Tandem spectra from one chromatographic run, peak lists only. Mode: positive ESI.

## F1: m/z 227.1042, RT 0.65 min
128.947 2
131.066 2
131.976 2
135.115 2
136.952 2
150.906 2
161.064 5
161.940 2
163.023 5
163.095 2
163.943 1
166.015 2
166.953 2
170.016 1
172.936 3
174.979 2
181.038 2
181.948 2
181.990 3
182.106 3
184.965 2
204.898 2
204.965 1
205.091 19
207.057 8
208.058 2
210.027 2
227.104 100

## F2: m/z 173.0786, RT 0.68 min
84.959 20
89.941 9
113.939 12
115.882 6
122.017 21
128.105 16
132.004 9
132.903 8
133.958 17
137.963 15
150.013 39
152.058 13
173.078 100

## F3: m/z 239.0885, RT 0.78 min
95.086 7
111.076 9
133.084 15
136.932 6
161.067 7
168.943 6
169.040 11
175.116 5
187.932 17
196.077 4
204.937 6
215.917 5
232.909 2
233.922 6
239.088 100

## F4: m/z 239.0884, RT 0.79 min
84.081 8
85.102 7
89.060 7
122.060 7
126.091 10
165.067 6
175.119 12
182.013 14
194.094 6
195.927 8
197.917 6
204.940 8
205.036 11
210.011 6
214.919 6
220.012 6
222.127 7
226.003 17
239.087 100

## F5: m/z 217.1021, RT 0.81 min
89.063 20
101.062 10
121.062 4
129.053 8
132.978 14
138.059 13
144.078 34
145.072 17
155.072 14
158.922 8
168.080 10
170.073 15
175.997 13
199.091 22
217.105 100

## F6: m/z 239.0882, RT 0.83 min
107.070 6
133.080 6
135.101 7
138.065 6
165.056 10
204.947 12
205.977 9
213.917 6
215.243 5
239.089 100

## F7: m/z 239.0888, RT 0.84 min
89.060 10
90.062 8
137.064 8
150.125 7
154.095 11
175.124 7
177.112 11
184.912 8
186.928 7
188.923 8
193.037 7
195.120 8
203.935 7
208.097 7
214.922 11
233.921 7
239.088 100

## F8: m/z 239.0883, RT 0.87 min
103.024 70
130.073 72
133.098 72
137.059 79
147.080 56
151.075 47
155.979 100
163.035 60
178.919 65
181.050 58
185.913 74
188.938 49
192.991 79
195.122 51
208.070 81
211.064 35
214.924 70

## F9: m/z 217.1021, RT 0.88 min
111.042 11
144.080 38
151.945 10
155.065 21
157.066 11
174.081 10
176.978 7
177.045 9
199.095 4
200.075 7
217.105 100

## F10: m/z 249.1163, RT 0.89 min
79.056 7
142.996 7
157.082 11
161.002 7
161.064 19
163.026 9
174.063 8
175.963 4
181.039 8
189.044 15
189.087 5
190.073 10
195.921 8
205.037 7
205.062 7
206.008 5
207.052 25
221.053 10
225.070 8
247.118 7
249.113 100

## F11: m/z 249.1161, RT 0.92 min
97.060 7
102.057 8
145.018 13
149.083 7
161.068 6
162.067 8
163.035 9
165.025 6
176.082 7
184.006 8
187.029 5
202.071 8
207.049 13
214.950 7
230.925 9
249.115 100

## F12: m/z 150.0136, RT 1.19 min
84.961 12
110.009 18
110.026 7
122.016 13
132.003 27
150.016 100

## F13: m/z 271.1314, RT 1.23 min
93.071 9
119.003 8
125.108 8
139.052 7
139.074 9
145.023 9
161.064 13
163.027 11
189.043 7
193.064 10
197.112 3
207.059 7
211.038 7
215.087 8
249.040 12
249.114 10
251.075 11
252.125 11
264.910 7
271.133 100

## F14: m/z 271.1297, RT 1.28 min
152.061 12
180.978 8
181.180 7
187.017 12
191.145 9
193.119 16
205.040 10
208.867 6
224.061 9
226.108 14
233.075 16
247.020 19
251.051 9
251.087 9
265.038 9
269.179 22
271.131 100

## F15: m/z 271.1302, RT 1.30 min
143.001 10
145.031 11
150.075 7
156.074 7
161.072 13
166.978 8
174.055 6
174.903 8
179.019 9
181.035 4
182.070 7
196.086 9
207.056 18
209.028 8
209.061 7
219.057 3
219.939 5
227.099 9
233.074 6
237.104 6
246.976 10
247.060 9
251.075 9
264.022 5
265.037 5
271.130 100

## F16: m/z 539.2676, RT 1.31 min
95.064 1
186.060 1
194.903 1
232.050 1
261.132 1
273.980 1
316.974 1
342.134 1
369.204 2
387.244 1
393.209 2
396.140 2
400.128 1
400.462 2
403.212 1
420.756 1
420.830 1
421.809 1
460.188 1
463.830 1
481.261 26
482.263 6
483.267 1
495.224 1
495.759 2
511.783 1
536.321 2
539.267 100

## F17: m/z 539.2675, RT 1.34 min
103.036 1
255.238 1
283.933 1
286.153 1
298.094 1
309.279 1
309.923 1
349.183 1
355.071 1
384.142 1
389.174 1
410.267 1
435.271 1
442.972 1
454.750 1
459.222 1
470.561 1
481.263 22
482.267 3
495.290 1
505.320 1
517.127 1
517.288 1
518.914 1
524.015 1
536.997 1
537.740 1
539.267 100

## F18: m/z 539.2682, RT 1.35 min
155.070 1
163.913 1
177.115 1
181.085 1
228.097 1
267.948 1
305.154 1
324.158 2
339.223 1
356.195 1
387.746 1
393.294 1
394.809 1
413.223 1
419.833 1
433.398 2
463.247 1
479.242 1
479.979 1
481.263 29
482.262 6
482.902 2
483.263 2
484.277 1
502.462 1
519.414 1
537.156 1
539.269 100

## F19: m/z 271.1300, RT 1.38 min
132.079 11
140.034 8
152.058 27
175.978 9
182.159 7
187.029 8
187.060 9
207.051 24
233.066 21
238.889 6
243.027 5
266.915 10
267.917 6
271.129 100

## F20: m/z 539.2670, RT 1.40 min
163.026 1
189.235 1
226.892 1
236.066 1
274.917 1
301.850 1
312.038 2
315.381 1
320.965 2
325.778 1
339.215 1
339.276 1
353.873 1
372.348 2
386.842 1
433.198 1
446.851 1
448.924 1
449.239 1
463.263 2
479.393 1
481.261 19
482.259 4
483.256 1
498.472 1
499.805 1
501.303 1
539.266 100

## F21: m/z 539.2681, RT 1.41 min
118.934 1
129.068 1
304.801 1
319.864 2
323.844 1
330.956 1
350.292 1
351.094 1
356.375 1
380.010 1
411.258 1
423.302 1
431.237 1
435.722 1
465.672 1
474.443 1
481.260 15
482.266 7
482.444 1
483.277 1
498.846 1
504.660 1
512.272 1
512.440 2
514.140 1
518.046 1
537.403 1
539.267 100

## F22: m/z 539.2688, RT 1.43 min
84.081 1
84.959 1
135.115 2
156.143 2
164.023 1
184.977 1
230.920 1
248.936 1
266.083 2
292.035 1
319.128 2
322.802 1
351.103 2
386.010 2
397.833 1
420.789 2
437.239 1
446.820 1
457.868 1
463.256 2
481.261 20
482.263 2
483.089 2
487.023 2
494.662 2
511.789 1
537.200 1
539.269 100

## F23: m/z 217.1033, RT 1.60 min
84.959 8
132.992 7
149.068 8
151.938 12
169.003 18
187.963 15
198.178 11
202.044 16
211.079 4
217.106 100

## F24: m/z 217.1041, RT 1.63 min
84.959 8
125.092 12
165.063 11
175.090 10
179.099 4
181.047 11
188.922 11
192.976 14
204.138 12
217.105 100

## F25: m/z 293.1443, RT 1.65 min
100.988 4
103.041 5
105.041 5
133.085 14
145.022 4
161.053 4
161.071 6
165.030 4
177.031 5
185.041 4
185.059 7
197.082 5
207.055 6
208.047 5
216.041 6
226.840 5
233.055 7
235.112 4
237.109 5
239.896 5
240.110 4
244.045 4
248.118 6
251.072 5
259.030 6
264.123 6
277.098 5
293.142 100

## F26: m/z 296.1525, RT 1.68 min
80.054 30
103.039 10
129.054 9
178.121 15
189.039 7
209.102 7
233.907 13
250.925 12
253.149 8
256.892 9
268.886 17
271.980 9
277.187 12
294.042 11
294.157 14
296.154 100

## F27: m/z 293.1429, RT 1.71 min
89.055 12
99.079 13
125.037 26
133.090 24
135.050 14
139.052 22
144.075 14
147.050 14
148.075 12
163.029 37
170.919 12
174.076 10
176.987 14
177.045 16
181.039 12
183.071 16
205.034 14
207.055 21
225.066 10
233.065 12
237.113 18
242.974 14
251.080 34
259.053 12
269.033 19
274.982 11
277.092 14
293.143 100

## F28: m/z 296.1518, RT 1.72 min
80.947 13
124.079 9
135.115 16
151.123 23
169.052 23
176.991 26
185.031 10
186.969 14
194.967 29
209.057 17
219.100 19
223.022 17
235.136 12
242.959 10
252.070 15
255.991 9
256.071 21
257.006 18
271.905 10
272.913 21
277.096 14
284.148 18
294.154 35
296.150 100

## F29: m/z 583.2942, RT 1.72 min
100.075 4
155.083 8
181.070 2
185.092 4
186.095 3
197.088 2
225.086 2
226.091 2
239.071 2
243.100 5
296.164 2
305.154 2
338.806 2
341.157 2
357.865 2
360.784 2
419.919 2
451.217 5
452.218 2
457.255 2
471.334 2
525.290 17
527.292 3
534.534 2
552.202 2
554.204 2
566.746 2
583.294 100

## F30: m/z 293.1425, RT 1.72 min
89.060 11
100.991 16
137.011 8
147.097 10
152.060 12
161.066 11
163.026 25
166.060 10
181.040 6
189.038 9
189.055 6
191.048 12
203.930 9
205.095 12
207.051 21
210.117 13
214.930 8
225.059 23
233.071 9
234.950 9
251.081 54
266.206 12
271.128 12
277.099 7
281.896 11
287.146 7
291.107 6
293.139 100

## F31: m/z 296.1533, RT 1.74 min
85.055 11
89.060 22
129.052 15
149.038 11
167.019 13
170.052 10
211.031 13
233.895 22
237.062 16
248.074 9
250.142 7
252.966 10
270.195 13
294.134 22
296.153 100

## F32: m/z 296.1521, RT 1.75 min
89.061 14
110.041 7
114.089 8
131.025 6
134.074 5
137.038 7
151.083 5
162.111 7
179.002 8
186.089 5
197.021 6
211.047 11
232.879 6
235.040 7
238.118 7
239.240 8
248.020 7
249.183 5
251.081 5
257.249 12
259.012 5
269.942 6
274.960 10
277.143 7
281.124 7
290.748 9
294.141 18
296.152 100

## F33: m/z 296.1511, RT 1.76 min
89.060 7
130.044 12
149.106 6
151.126 9
153.105 12
155.069 18
156.978 11
157.096 15
204.116 12
212.940 12
224.957 13
233.127 9
239.121 4
241.033 11
250.934 13
261.954 6
272.914 12
276.145 11
287.146 10
294.121 16
294.140 16
296.151 100

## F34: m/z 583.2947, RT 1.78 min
89.059 1
100.073 2
127.089 2
140.069 2
155.080 8
185.090 2
211.075 1
213.088 4
225.087 3
226.083 3
235.114 1
243.174 2
271.131 1
278.875 1
340.219 1
341.221 1
358.167 1
407.219 1
451.216 8
452.216 1
496.935 2
503.831 1
523.896 2
525.292 19
526.293 5
527.304 2
531.280 1
583.295 100

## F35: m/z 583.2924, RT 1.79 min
84.081 1
100.074 3
126.054 1
127.077 2
155.079 9
155.110 1
171.110 1
185.092 6
213.084 2
219.051 1
225.087 5
240.040 1
243.091 2
280.102 2
294.163 1
296.156 1
340.152 2
427.325 2
445.509 2
451.223 4
452.227 2
478.041 1
525.283 33
526.291 7
527.283 3
562.503 1
581.326 1
583.294 100

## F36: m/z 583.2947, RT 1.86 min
84.081 2
100.077 2
126.055 2
153.165 2
155.078 9
156.072 3
165.134 2
180.094 2
185.091 6
186.093 4
196.059 2
225.089 6
226.079 3
243.169 4
244.189 2
324.158 6
340.151 5
389.176 2
426.773 2
452.227 2
490.787 2
525.287 18
527.280 2
537.804 2
563.164 3
564.177 2
564.303 3
583.295 100

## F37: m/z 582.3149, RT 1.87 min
100.072 11
116.068 10
155.082 26
163.084 5
183.060 5
185.090 10
197.085 6
209.124 9
213.090 8
217.036 5
219.925 5
225.085 14
241.084 5
243.096 12
244.100 5
312.156 6
314.897 5
324.160 8
340.148 12
417.093 6
426.851 5
451.223 13
502.433 7
525.291 42
526.281 8
526.314 5
562.304 6
582.314 100

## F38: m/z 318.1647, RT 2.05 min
84.079 6
97.102 4
115.052 3
129.052 6
130.066 4
132.081 8
132.102 4
144.049 8
164.893 4
180.081 4
195.088 5
213.117 10
262.890 4
273.164 5
274.188 8
282.931 5
296.880 5
298.056 5
316.155 11
318.164 100

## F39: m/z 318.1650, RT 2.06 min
81.069 2
89.058 5
90.066 3
105.069 2
114.135 2
133.091 6
144.102 3
146.095 5
165.949 2
175.094 3
214.836 2
235.960 3
246.893 2
250.044 3
262.902 2
283.057 2
285.121 2
287.050 2
290.126 3
290.809 3
290.964 3
295.906 2
302.165 3
303.376 3
304.904 3
315.664 2
316.152 6
318.165 100

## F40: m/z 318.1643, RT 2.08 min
80.057 4
89.061 8
99.034 4
113.022 4
132.077 3
137.056 4
145.104 4
146.093 3
148.077 4
156.981 6
163.025 3
168.105 6
178.122 3
189.039 4
229.061 5
240.143 4
247.105 4
251.073 4
272.118 5
275.889 3
276.893 5
293.073 4
298.238 2
301.151 3
315.128 4
316.028 4
318.165 100

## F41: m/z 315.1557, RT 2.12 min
105.015 6
120.079 4
127.147 4
131.069 3
133.049 4
148.930 5
149.061 5
163.032 4
173.075 6
181.038 11
190.047 4
195.943 4
207.053 18
218.093 6
224.264 6
233.073 8
251.075 4
257.062 4
258.884 5
263.143 5
264.914 4
272.259 4
277.096 5
278.093 4
281.915 4
291.899 4
313.048 4
315.159 100

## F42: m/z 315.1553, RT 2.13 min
87.043 9
87.119 5
89.061 7
100.994 5
103.047 3
119.002 5
136.039 5
138.006 3
143.007 5
145.018 12
159.935 5
160.074 4
163.029 22
177.049 5
187.022 7
189.043 7
189.996 5
195.098 4
207.052 11
225.057 4
242.112 6
251.081 8
277.092 12
277.829 4
283.174 4
291.909 3
307.862 4
315.157 100

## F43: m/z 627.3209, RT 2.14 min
131.058 1
155.069 2
189.022 1
215.088 1
227.127 1
236.934 1
247.971 1
261.126 2
305.161 1
334.295 1
356.183 1
381.702 1
428.229 1
437.250 1
461.023 1
475.239 1
476.326 1
486.255 1
549.262 1
553.040 1
569.312 9
570.312 1
571.331 1
577.187 1
624.419 1
625.288 1
625.333 1
627.320 100

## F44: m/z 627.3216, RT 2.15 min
114.052 1
133.083 2
176.025 1
186.034 1
220.120 1
229.067 1
229.100 1
261.127 1
295.201 1
333.846 1
374.651 1
375.148 1
399.166 1
407.188 1
484.311 1
496.720 1
529.160 1
529.785 1
540.268 1
569.312 16
570.323 6
574.128 1
581.711 1
597.521 1
604.974 1
622.766 1
625.305 1
627.322 100

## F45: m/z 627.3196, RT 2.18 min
120.993 1
131.076 1
147.064 1
155.070 1
169.985 1
177.110 1
231.086 1
291.883 1
319.859 1
347.164 1
356.769 1
432.517 1
446.722 1
479.238 1
500.264 1
528.129 1
535.816 1
539.027 1
547.740 1
569.207 1
569.314 12
570.313 2
571.269 1
582.296 1
601.096 1
609.795 1
625.343 1
627.318 100

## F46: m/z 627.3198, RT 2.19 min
107.050 1
149.083 1
199.084 1
226.088 1
248.086 1
281.128 1
286.933 1
294.074 1
311.142 1
312.287 1
316.910 1
319.139 1
330.930 1
333.675 1
381.376 1
389.169 1
467.309 1
474.475 1
529.619 1
532.363 1
542.829 1
569.318 8
570.077 1
570.323 4
572.320 1
604.957 1
625.326 1
627.320 100

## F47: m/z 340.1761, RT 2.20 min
88.079 5
89.062 12
100.994 6
133.080 11
149.081 6
157.016 5
166.088 8
174.980 7
176.108 6
177.108 6
179.141 5
186.933 5
209.091 5
225.105 10
245.895 5
246.935 6
256.890 5
293.154 5
295.115 5
296.117 12
297.126 5
309.052 5
315.392 6
319.873 7
333.171 5
338.182 5
338.667 7
340.178 100

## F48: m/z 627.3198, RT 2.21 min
131.072 2
142.120 1
173.095 2
212.100 1
227.115 1
261.117 2
284.842 1
291.089 1
319.133 2
331.171 1
341.066 1
341.095 1
361.807 1
391.007 1
429.130 1
463.901 1
475.205 2
481.267 1
516.181 1
525.213 2
561.748 1
569.309 17
570.314 5
571.331 3
605.992 1
607.330 1
625.252 1
627.319 100

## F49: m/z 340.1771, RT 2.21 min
80.055 15
121.028 6
133.086 8
166.093 5
183.087 8
195.107 7
206.131 7
207.051 5
207.176 5
208.935 6
208.999 5
216.044 6
221.120 6
224.937 6
225.097 12
226.108 6
236.106 5
236.834 5
237.093 5
252.716 5
253.094 8
264.142 5
292.134 6
295.109 8
307.895 5
329.885 5
330.895 7
340.178 100

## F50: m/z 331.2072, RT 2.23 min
87.045 7
89.061 28
90.060 7
116.995 4
132.060 5
133.084 20
138.087 5
144.078 5
144.168 9
148.055 4
149.024 3
149.097 6
160.988 5
167.100 8
177.112 18
179.118 8
181.046 10
183.147 4
193.066 4
194.074 6
259.061 4
281.106 6
283.134 8
313.201 4
329.104 5
329.211 5
329.230 5
331.206 100

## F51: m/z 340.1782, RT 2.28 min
75.874 1
89.061 5
91.078 1
122.068 1
133.086 2
151.048 1
156.098 1
171.061 1
216.103 1
225.101 2
253.099 1
277.094 1
285.176 1
295.108 2
296.177 1
334.067 1
338.109 1
338.173 3
340.179 100

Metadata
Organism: Homo sapiens
MS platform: maXis
Preparation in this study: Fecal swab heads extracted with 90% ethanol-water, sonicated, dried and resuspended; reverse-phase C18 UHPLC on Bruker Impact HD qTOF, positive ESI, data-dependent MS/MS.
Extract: 90% ethanol-water
Material: feces (swab extract)
Title: AMG Veg 500 09222016
Tags: fecal, American Gut, plant eaters
